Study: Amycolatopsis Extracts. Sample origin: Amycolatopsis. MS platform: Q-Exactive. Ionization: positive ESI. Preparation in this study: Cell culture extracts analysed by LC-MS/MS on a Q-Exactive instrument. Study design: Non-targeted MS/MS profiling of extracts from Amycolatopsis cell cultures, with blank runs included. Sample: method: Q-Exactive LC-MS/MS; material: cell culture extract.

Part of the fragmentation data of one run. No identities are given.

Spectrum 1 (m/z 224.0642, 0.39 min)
87.5084=11;97.3331=10;97.6137=10;110.6349=10;111.3460=9
150.0270=38;151.2601=11;167.1351=11;224.0658=100

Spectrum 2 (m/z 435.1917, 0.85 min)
86.0967=5;171.0328=18;189.0436=100;207.0544=28;285.1007=45
303.1111=24;321.1213=3

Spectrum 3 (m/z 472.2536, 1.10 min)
125.0710=3;188.0706=8;209.1286=50;226.1553=20;250.1556=4
268.1654=100

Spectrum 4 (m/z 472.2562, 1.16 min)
125.0707=2;188.0703=13;205.0988=3;209.1286=54;226.1549=27
250.1542=2;268.1654=100;364.1154=3

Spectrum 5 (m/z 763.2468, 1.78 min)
156.9419=4;281.0811=9;285.1145=7;309.0782=18;313.1072=7
324.8246=5;331.1200=7;339.0883=6;341.1031=6;400.1414=24
402.9310=5;428.1404=6;439.1506=5;451.1505=17;469.1600=34
487.1742=42;745.2364=26;763.2484=100

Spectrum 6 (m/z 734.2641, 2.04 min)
212.2211=1;248.1008=1;353.1456=1;456.1752=2;460.2628=1
501.1946=1;578.2155=2;584.2303=5;596.2300=10;614.2405=36
716.2472=2;734.2614=100

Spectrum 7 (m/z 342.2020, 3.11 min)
84.0810=9;86.0968=38;98.0965=49;128.1071=69;130.0863=11
142.0866=8;169.0608=8;169.1337=51;186.1488=7;197.1288=7
211.1089=8;215.0820=7;217.1188=8;225.1239=100;229.1178=50
229.1552=7;268.1289=8;342.2047=56

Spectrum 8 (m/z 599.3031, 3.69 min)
86.0965=1;239.1255=21;357.1893=2;401.1783=50;437.2488=6
599.3040=100

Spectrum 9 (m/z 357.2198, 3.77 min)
91.0544=2;135.0916=10;136.0758=2;179.1304=5;237.1391=7
239.1544=3;255.1494=5;258.1119=2;283.1437=73;284.1523=2
301.0928=2;301.1541=14;357.2210=100

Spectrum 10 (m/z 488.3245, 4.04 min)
83.0494=7;86.0965=14;141.0646=3;197.1175=100

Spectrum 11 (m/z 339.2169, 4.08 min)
81.0702=27;85.0286=34;85.0650=54;86.0965=28;95.0857=64
99.0444=26;107.0856=29;113.0961=38;121.1011=14;123.0803=43
125.0962=44;135.1171=58;141.0912=91;153.1278=73;181.1226=100
199.1329=77;303.2310=15;339.2147=89

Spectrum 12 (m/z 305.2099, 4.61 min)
85.0651=14;95.0857=9;107.0856=19;119.0855=11;121.1013=9
135.0801=49;135.1172=9;185.1319=11;227.1789=10;241.1957=23
245.1540=23;259.1684=13;259.2053=46;269.1547=11;269.1895=43
287.1660=11;287.2000=97;305.2095=100

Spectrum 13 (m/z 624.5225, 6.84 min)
81.0702=2;95.0856=5;109.1015=3;121.1013=3;123.1170=2
133.1010=2;269.2477=2;283.2631=7;297.2784=8;311.2932=6
327.0781=17;383.1414=35;439.2035=56;495.2662=100;551.3292=55
579.5481=3;607.3922=39

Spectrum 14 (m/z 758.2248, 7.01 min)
91.0575=35;149.0452=16;167.0556=38;221.0848=7;225.0432=20
239.0952=27;281.0508=11;283.0302=4;285.0094=11;299.0614=100
342.9984=5;344.9773=20;355.0702=15;359.0290=47;415.0367=15
429.0886=14;447.3458=3;503.1083=10

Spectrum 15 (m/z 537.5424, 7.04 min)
95.0837=2;281.2950=30;282.2790=100;299.3054=24;537.5435=9

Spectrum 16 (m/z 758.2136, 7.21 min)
91.0575=31;149.0450=13;167.0557=33;221.0845=5;225.0433=16
239.0952=24;281.0505=10;283.0308=5;285.0099=9;299.0613=100
341.0188=3;342.9977=4;344.9771=14;355.0706=14;359.0292=35
415.0368=14;429.0889=13;503.1080=8

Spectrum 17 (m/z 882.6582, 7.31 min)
204.1751=26;222.1860=6;302.1513=100;882.6594=21

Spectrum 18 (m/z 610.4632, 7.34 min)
85.1012=5;95.0856=3;109.1013=4;121.1014=6;165.0912=39
181.1225=100;195.1016=4;211.0967=13;255.2315=14;281.2944=8
282.2790=25;283.2630=68;299.3072=6;309.3259=9;310.3103=25
311.2939=10;327.3362=5;565.5672=15

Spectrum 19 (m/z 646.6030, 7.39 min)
81.0701=3;85.1015=4;89.0601=7;227.2009=6;255.2329=6
269.2483=6;283.2630=71;297.2785=46;311.2940=100;317.1752=4

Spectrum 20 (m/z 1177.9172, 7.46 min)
257.1516=9;510.3687=2;511.2997=3;511.3761=100;511.5262=2
513.3958=2;529.3856=2;541.4607=4;567.4369=11;569.4493=2
585.4493=64;615.4591=29

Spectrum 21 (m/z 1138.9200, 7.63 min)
179.1070=5;207.1018=8;225.1126=3;263.1642=31;281.1747=3
533.4569=100;561.4522=22

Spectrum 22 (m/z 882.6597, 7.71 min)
204.1749=28;222.1855=6;302.1512=100;882.6591=17

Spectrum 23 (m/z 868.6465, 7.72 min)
204.1750=29;222.1855=6;302.1513=100;868.6437=17

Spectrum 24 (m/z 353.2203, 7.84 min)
83.0605=4;124.0870=14;148.0872=18;230.1403=100
